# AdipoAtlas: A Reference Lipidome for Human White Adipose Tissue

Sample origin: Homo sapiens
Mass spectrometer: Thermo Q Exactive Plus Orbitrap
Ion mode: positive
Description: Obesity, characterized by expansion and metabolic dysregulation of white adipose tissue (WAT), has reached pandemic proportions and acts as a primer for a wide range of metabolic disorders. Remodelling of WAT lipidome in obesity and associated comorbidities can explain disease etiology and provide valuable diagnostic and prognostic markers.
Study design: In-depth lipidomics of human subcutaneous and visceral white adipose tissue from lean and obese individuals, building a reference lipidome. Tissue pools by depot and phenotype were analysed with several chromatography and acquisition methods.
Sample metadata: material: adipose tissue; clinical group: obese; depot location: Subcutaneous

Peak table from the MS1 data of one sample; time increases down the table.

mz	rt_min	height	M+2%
544.483	6.16	2.3e6	-
818.964	6.16	1.9e6	-
596.476	6.16	1.8e6	-
1118.504	6.16	1.5e6	-
502.980	6.16	1.5e6	-
501.259	6.16	1.2e6	-
913.497	6.16	1.1e6	-
479.246	6.16	1.0e6	-
638.999	6.16	5.7e5	-
831.494	6.17	1.8e6	-
1131.033	6.17	1.3e6	-
719.480	6.17	9.5e5	-
841.984	6.17	8.9e5	-
572.966	6.17	8.1e5	-
760.482	6.17	6.9e5	-
250.051	6.17	3.6e5	-
667.488	6.18	2.2e6	-
554.973	6.18	1.6e6	-
838.571	6.18	1.3e6	-
837.002	6.18	7.7e5	-
741.981	6.18	6.5e5	-
501.995	6.18	5.8e5	-
746.936	6.18	5.7e5	-
433.019	6.19	2.2e6	-
872.495	6.19	1.6e6	-
448.978	6.19	1.4e6	-
800.981	6.19	1.0e6	-
790.992	6.19	9.4e5	-
490.963	6.19	9.4e5	-
577.976	6.19	8.2e5	-
472.257	6.19	6.4e5	-
608.966	6.19	6.2e5	-
831.995	6.19	5.5e5	-
721.002	6.19	4.9e5	-
872.996	6.19	7.1e5	-
900.968	6.20	2.2e6	-
340.056	6.20	1.8e6	-
982.971	6.20	1.3e6	-
790.460	6.20	1.1e6	-
526.963	6.20	9.7e5	-
787.793	6.20	9.5e5	-
672.005	6.20	8.0e5	-
842.603	6.20	7.9e5	-
492.933	6.20	6.1e5	-
839.575	6.20	6.1e5	-
410.929	6.20	5.8e5	-
410.957	6.20	3.8e5	-
215.089	6.20	3.7e5	-
366.975	6.21	1.8e6	-
809.960	6.21	1.1e6	-
727.956	6.21	1.0e6	-
850.961	6.21	1.0e6	-
246.951	6.21	8.1e5	-
353.976	6.21	7.4e5	-
474.993	6.21	6.4e5	-
599.985	6.21	6.3e5	-
527.961	6.21	6.3e5	-
509.994	6.21	5.7e5	-
645.954	6.21	5.7e5	-
776.990	6.21	5.6e5	-
654.970	6.21	5.0e5	-
788.484	6.21	4.1e5	-
637.978	6.21	3.0e5	-
187.003	6.22	1.0e6	-
408.960	6.22	9.9e5	-
632.977	6.22	8.2e5	-
869.797	6.22	8.0e5	-
445.958	6.22	6.6e5	-
789.303	6.22	4.4e5	-
528.959	6.22	4.3e5	-
829.802	6.22	4.1e5	-
675.964	6.22	3.9e5	-
201.991	6.22	3.1e5	-
243.938	6.22	3.1e5	-
657.018	6.22	2.5e5	-
158.027	6.23	2.0e6	-
228.984	6.23	1.4e6	-
435.979	6.23	9.1e5	-
392.989	6.23	8.6e5	-
788.295	6.23	6.5e5	-
326.957	6.23	6.3e5	-
185.115	6.23	4.6e5	-
618.977	6.23	4.4e5	-
299.183	6.23	3.3e5	-
816.769	6.23	2.8e5	-
281.952	6.24	1.3e6	-
328.926	6.24	7.4e5	-
255.986	6.24	5.5e5	-
741.479	6.24	5.3e5	-
162.941	6.24	5.1e5	-
209.102	6.24	4.6e5	-
286.970	6.24	4.5e5	-
299.009	6.24	4.2e5	-
898.771	6.24	4.1e5	-
803.004	6.24	3.5e5	-
1058.565	6.24	3.1e5	-
468.971	6.25	1.1e6	-
623.788	6.25	7.3e5	-
1142.584	6.25	6.6e5	-
746.792	6.25	6.2e5	-
193.131	6.25	4.1e5	-
189.970	6.25	3.7e5	-
690.969	6.25	3.5e5	-
591.998	6.25	3.3e5	-
419.992	6.25	3.3e5	-
174.014	6.25	2.9e5	-
940.778	6.25	2.4e5	-
978.577	6.25	2.0e6	-
244.954	6.25	1.7e6	-
894.559	6.25	1.7e6	-
1060.581	6.25	1.4e6	-
840.587	6.25	1.2e6	-
514.267	6.25	8.5e5	-
550.974	6.25	8.1e5	-
367.952	6.25	7.3e5	-
976.562	6.25	6.6e5	-
981.597	6.25	6.5e5	-
937.573	6.25	4.9e5	-
549.312	6.25	3.9e5	-
775.287	6.25	3.7e5	-
574.963	6.25	2.7e5	-
790.575	6.26	2.1e6	-
247.004	6.26	1.1e6	-
796.611	6.26	8.2e5	-
509.312	6.26	6.7e5	-
556.996	6.26	6.0e5	-
843.606	6.26	5.9e5	-
501.761	6.26	4.8e5	-
285.948	6.26	3.9e5	-
534.971	6.26	3.4e5	-
206.027	6.26	3.1e5	-
284.947	6.26	2.2e5	-
836.079	6.26	2.2e5	-
186.992	6.27	1.8e6	-
246.923	6.27	6.5e5	-
610.780	6.27	4.0e5	-
844.762	6.27	3.1e5	-
254.082	6.27	2.5e5	-
249.001	6.27	2.5e5	-
164.921	6.28	1.2e6	-
282.949	6.28	9.6e5	-
924.568	6.28	3.7e5	-
803.761	6.28	2.8e5	-
747.437	6.28	2.6e5	-
938.585	6.29	1.4e6	-
1116.568	6.29	1.3e6	-
854.567	6.29	1.3e6	-
884.574	6.29	1.0e6	-
852.550	6.29	7.3e5	-
936.569	6.29	6.4e5	-
823.070	6.29	5.1e5	-
966.577	6.29	4.5e5	-
800.556	6.29	4.5e5	-
774.786	6.29	4.3e5	-
1020.588	6.29	3.7e5	-
815.788	6.29	3.0e5	-
882.559	6.29	2.6e5	-
531.958	6.29	2.3e5	-
1034.565	6.30	2.3e6	18
780.590	6.30	2.0e6	-
222.005	6.30	1.7e6	-
801.563	6.30	6.0e5	-
198.951	6.30	6.0e5	-
830.059	6.30	5.5e5	-
199.949	6.30	4.7e5	-
953.063	6.30	4.4e5	-
925.574	6.30	4.3e5	-
883.565	6.30	4.2e5	-
843.572	6.30	4.1e5	-
803.072	6.30	4.0e5	-
733.784	6.30	3.6e5	-
474.792	6.30	3.2e5	-
413.139	6.30	2.8e5	-
905.578	6.30	2.4e5	-
871.061	6.31	9.8e5	-
198.989	6.31	9.7e5	-
912.062	6.31	4.5e5	-
743.957	6.31	2.8e5	-
994.065	6.31	2.3e5	-
789.058	6.32	1.9e6	-
186.992	6.32	5.2e5	-
391.157	6.32	5.0e5	-
1171.339	6.32	4.1e5	-
864.542	6.32	3.2e5	-
214.095	6.32	2.8e5	-
1184.849	6.32	2.7e5	-
822.569	6.32	5.7e5	-
386.202	6.32	4.0e5	-
821.561	6.32	3.1e5	-
812.975	6.32	2.7e5	-
891.564	6.33	3.1e5	-
858.598	6.34	1.8e6	-
809.561	6.34	1.6e6	-
996.588	6.34	1.4e6	21
402.764	6.34	9.9e5	-
474.291	6.34	9.0e5	-
823.576	6.34	8.9e5	-
868.543	6.34	8.2e5	-
892.572	6.34	7.3e5	-
994.572	6.34	5.6e5	-
